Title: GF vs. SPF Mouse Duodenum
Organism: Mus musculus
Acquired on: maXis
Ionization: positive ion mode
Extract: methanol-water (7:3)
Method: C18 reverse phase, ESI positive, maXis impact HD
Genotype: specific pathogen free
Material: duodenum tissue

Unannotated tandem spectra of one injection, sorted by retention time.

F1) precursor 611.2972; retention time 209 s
strong (>30%): 244.1283
medium (5-30%): 155.0811 171.1152 173.1270 187.1070 201.1204 245.1317 316.1479 337.1588 459.2008

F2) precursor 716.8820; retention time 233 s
strong (>30%): 227.1747 247.1405 253.1138 303.1281 321.1415 361.1763 489.2721 586.2935 602.2968 713.4387

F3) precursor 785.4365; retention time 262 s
strong (>30%): 462.2649 480.2765 538.2841 539.2797
medium (5-30%): 215.1355 463.2646 481.2833 482.2797 499.2867 516.2982

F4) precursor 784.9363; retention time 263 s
strong (>30%): 480.2786 481.2812 538.2772
medium (5-30%): 462.2647 463.2725 482.2760 496.2939 516.2947 536.2603 539.2871

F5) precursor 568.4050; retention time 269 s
strong (>30%): 199.1810 227.1736 229.1542
medium (5-30%): 86.0949 136.0801 200.1823 342.2369 516.1874 536.2312 552.2251

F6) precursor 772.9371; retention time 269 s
strong (>30%): 478.2675 480.2788 496.2713 497.2799 498.2885 514.2820
medium (5-30%): 302.1539 353.2467 462.2646 515.2844

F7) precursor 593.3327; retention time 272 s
strong (>30%): 343.1645 344.1747 552.2285 553.2296 554.2401 570.2375 571.2405 593.3301
medium (5-30%): 468.2504 469.2563

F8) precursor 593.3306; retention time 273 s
strong (>30%): 344.1694 552.2300 554.2427 570.2451
medium (5-30%): 130.0715 159.0941 328.1281 343.1680 571.2463 572.2559

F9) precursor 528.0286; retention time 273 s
strong (>30%): 126.0225 353.2513 371.2577 460.2435 478.2632 496.2730
medium (5-30%): 86.0973 197.1325 300.1483 322.1637

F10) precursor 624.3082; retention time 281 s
strong (>30%): 185.1651 247.1116 248.1110
medium (5-30%): 102.0575 213.1597 256.1794 536.2620 568.1905 568.2474 573.8336

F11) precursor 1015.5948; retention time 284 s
strong (>30%): 462.2663 463.2696 480.2774 498.2888 499.2881 516.2980
medium (5-30%): 464.2744 481.2817 517.3008 1015.5938

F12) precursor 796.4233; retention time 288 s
strong (>30%): 462.2671 480.2727 498.2893 516.2999 538.2834 539.2845
medium (5-30%): 463.2682 517.3065 532.3041 561.2698

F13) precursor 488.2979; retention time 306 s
strong (>30%): 431.2776 488.2949
medium (5-30%): 84.0445 121.1063 131.0525 189.1642 213.1430 259.1470 312.7214 413.2633

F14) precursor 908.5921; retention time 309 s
strong (>30%): 464.2795 465.2849
medium (5-30%): 192.7737 243.2202 301.1906 462.2640 464.3833 466.2822 482.2912 483.2967

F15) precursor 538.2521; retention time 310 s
strong (>30%): 520.2372 538.2532
medium (5-30%): 132.0853 132.1015 210.8884 389.2613 486.2737 502.2397 521.2523 531.1823

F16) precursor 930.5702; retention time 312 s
strong (>30%): 522.2873
medium (5-30%): 118.0847 431.2711 464.2806 486.2876 504.2734 505.2740 520.2712 523.2843 524.2859

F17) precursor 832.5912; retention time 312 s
strong (>30%): 353.2461 354.2491 371.2567 389.2671 407.2785 424.3064 425.3093 429.2570
medium (5-30%): 335.2328 390.2704

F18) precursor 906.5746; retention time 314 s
strong (>30%): 464.2826 482.2917
medium (5-30%): 465.2879 466.2825 480.2741 481.2829 483.2907 486.3290 498.2907 500.3044

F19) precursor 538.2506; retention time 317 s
strong (>30%): 538.2481
medium (5-30%): 110.0731 126.0203 132.1007 189.9797 201.1606 448.2606 502.2313 520.2341 521.2537

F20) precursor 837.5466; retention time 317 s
strong (>30%): 431.2763
medium (5-30%): 429.2607 430.2673 432.2789
weak (<5%): 353.2468 371.2581 389.2806 433.2818 447.2680 632.4061

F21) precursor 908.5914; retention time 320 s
strong (>30%): 464.2812 482.2942 500.3038
medium (5-30%): 120.0848 431.2716 432.2724 465.2822 466.2815 483.2992 498.2869

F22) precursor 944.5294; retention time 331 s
strong (>30%): 423.3623 441.3736 442.3765
medium (5-30%): 141.0197 163.0609 405.3587 424.3656 540.3860 599.3931 600.3969

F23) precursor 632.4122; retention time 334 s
strong (>30%): 355.2628 356.2656 373.2731
medium (5-30%): 337.2449 373.3705 374.2737 437.2727 437.7776 447.2409 465.2524

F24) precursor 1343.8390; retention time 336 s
strong (>30%): 839.5600 840.5626
medium (5-30%): 432.2839 529.2653 822.4833 841.5605 935.4794 937.4979 937.5430 1311.9885

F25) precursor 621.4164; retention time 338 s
strong (>30%): 443.2381 621.4161
medium (5-30%): 227.1206 297.2633 298.2065 321.1217 465.2655 492.2377 499.6974 559.0581

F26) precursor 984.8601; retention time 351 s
strong (>30%): 215.1387
medium (5-30%): 141.1028 215.0945 216.1428 375.2042 434.2057 578.4135 776.4342 841.9639 974.4985

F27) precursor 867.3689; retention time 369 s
strong (>30%): 453.1672
medium (5-30%): 454.1697 455.1666
weak (<5%): 143.0791 289.1357 413.9041 433.4485 438.1922 456.1658 650.0251

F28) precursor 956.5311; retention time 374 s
strong (>30%): 184.0740 542.3246 564.3014
medium (5-30%): 104.0839 123.0568 235.0867 543.3210 544.3295 565.3187 616.2615

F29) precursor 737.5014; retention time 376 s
strong (>30%): 737.5013
medium (5-30%): 159.0899 175.1279 352.1186 377.2256 540.7502 546.7576 604.7296 633.1690 666.8021

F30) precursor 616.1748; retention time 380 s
strong (>30%): 557.1622 616.1739
medium (5-30%): 341.1740 558.1591 614.1821
weak (<5%): 188.9671 382.1437 457.2377 481.2393 555.1638

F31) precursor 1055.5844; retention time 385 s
strong (>30%): 337.2741 338.2762 663.2886 664.2908
medium (5-30%): 229.0483 247.0578 309.0076 509.2982 645.2828 646.2822

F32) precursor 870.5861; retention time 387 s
strong (>30%): 184.0719 337.2741 338.2803 478.2893
medium (5-30%): 337.1040 411.6993 469.9907 542.3288 633.3635 686.1946

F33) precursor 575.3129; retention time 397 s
strong (>30%): 313.2750
medium (5-30%): 81.0692 98.9831 104.1058 155.0093 184.0730 239.2369 314.2774 335.0729 520.3329

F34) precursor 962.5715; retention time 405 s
strong (>30%): 313.2731 454.2924
medium (5-30%): 314.2778 393.2393 436.2820 437.2867 455.2952 456.2973
weak (<5%): 496.3448 497.3364

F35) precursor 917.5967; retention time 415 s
strong (>30%): 438.2975 462.2944 480.3076
medium (5-30%): 339.2905 340.2909 420.2544 420.2873 439.3045 463.2982 481.3105

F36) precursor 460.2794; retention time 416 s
strong (>30%): 176.9913 417.2362
medium (5-30%): 120.9678 194.9970 228.9837 337.2710 418.2429 420.2244 437.2199 453.2232

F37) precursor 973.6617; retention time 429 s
strong (>30%): 508.3725 510.3555 511.3570
medium (5-30%): 104.1055 464.3121 506.3621 507.3570 508.2660 509.3705 512.3562

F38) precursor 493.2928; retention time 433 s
strong (>30%): 184.0737
medium (5-30%): 86.0982 98.9907 104.1075 172.0144 184.1088 341.3077 353.3074 354.3093 478.3263

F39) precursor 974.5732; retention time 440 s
strong (>30%): 341.3050 421.2704 524.3701 526.3142
medium (5-30%): 106.0506 184.0739 508.3076 525.3676 527.3173 970.6785

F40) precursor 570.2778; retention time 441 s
strong (>30%): 465.2375 483.2487 484.2484 570.2704
medium (5-30%): 86.0981 105.1106 142.0020 184.0810 240.2690 485.2699

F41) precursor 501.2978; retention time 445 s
strong (>30%): 461.2657
medium (5-30%): 195.0030 341.3046 422.3061 443.2525 462.2704
weak (<5%): 140.0679 313.2632 364.9720 444.2564

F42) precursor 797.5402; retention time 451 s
strong (>30%): 104.1070 524.3692 525.3748 546.3503 547.3558
medium (5-30%): 324.6941 453.3166 487.2752 513.2797 628.4880

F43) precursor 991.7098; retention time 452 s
strong (>30%): 524.3736
medium (5-30%): 104.1051 184.0701 341.3159 453.6689 525.3712 526.3757 526.4287 546.3525 546.4065

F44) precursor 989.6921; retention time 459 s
strong (>30%): 524.3734
medium (5-30%): 229.1105 468.3287 476.3122 506.3637 525.3781 526.2797 526.3783 827.3442 930.2900

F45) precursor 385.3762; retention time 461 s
strong (>30%): 324.3253 325.3296
medium (5-30%): 95.0880 149.0951 189.1264 191.1406 274.0070 280.9905 324.3849 326.3262

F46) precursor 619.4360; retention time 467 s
strong (>30%): 619.4407
medium (5-30%): 139.0751 232.9945 262.0385 421.3428 466.2923 548.9257 557.2939 558.1531 616.1890

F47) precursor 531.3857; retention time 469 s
strong (>30%): 531.3853
medium (5-30%): 170.9778 194.8687 341.3037 358.1455 391.1263 432.0716 462.2783 470.3354 509.0196

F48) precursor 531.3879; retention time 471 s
strong (>30%): 531.3879
medium (5-30%): 86.0962 176.9894 195.0069 230.0606 231.0355 341.2594 341.3028 343.9638 429.4317

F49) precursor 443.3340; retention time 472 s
strong (>30%): 443.3326
medium (5-30%): 136.0815 151.0069 157.0783 212.0943 276.2662 302.0337 356.9698 371.3459 419.2607

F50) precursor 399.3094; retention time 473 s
strong (>30%): 399.3082
medium (5-30%): 84.0465 92.0711 95.0852 154.0707 203.1835 209.1286 216.1343 289.1499 384.3087

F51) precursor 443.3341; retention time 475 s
strong (>30%): 443.3347
medium (5-30%): 58.0350 133.1020 197.1204 201.1570 234.1552 253.9545 305.9431 348.0981 399.2354

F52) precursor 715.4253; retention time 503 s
strong (>30%): 369.2069
medium (5-30%): 80.1135 184.0722 252.9638 370.2089 371.2122 371.2421 372.2217 391.1876 395.2853

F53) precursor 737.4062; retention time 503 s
strong (>30%): 184.0744 391.1876
medium (5-30%): 332.4125 345.2590 369.2990 378.3268 392.1896 468.2430 592.5317 595.1766

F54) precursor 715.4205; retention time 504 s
strong (>30%): 369.2068 370.2074 391.1899
medium (5-30%): 117.8752 189.0084 240.0992 306.1685 385.1786 403.1767 404.1882

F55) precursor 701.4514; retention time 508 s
strong (>30%): 184.0738 373.2103
medium (5-30%): 179.0667 185.0801 281.1106 351.8833 373.2975 374.2187 375.2221 411.3388

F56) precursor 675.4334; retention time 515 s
strong (>30%): 349.2098 350.2156
medium (5-30%): 184.0788 349.2851 371.2476 373.2088 479.2491 487.3818 552.9747 675.4355

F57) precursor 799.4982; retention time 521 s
strong (>30%): 519.2592 520.2664
medium (5-30%): 126.0218 205.1345 259.1758 340.1620 344.1958 465.3437 470.3312 480.2879

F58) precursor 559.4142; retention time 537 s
strong (>30%): 559.4188
medium (5-30%): 166.0904 176.0682 214.1427 227.0283 283.0470 412.3369 448.2148 517.3312 557.3734

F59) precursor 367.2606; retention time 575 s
strong (>30%): 75.9548 96.9267 109.1056 130.0873 309.9543 324.3235
medium (5-30%): 162.9112 183.2001 198.9161 349.3228

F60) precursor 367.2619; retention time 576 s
strong (>30%): 183.1876 324.3245 325.3284
medium (5-30%): 109.1015 120.9184 140.0591 159.1151 166.1571 267.2091 324.3709
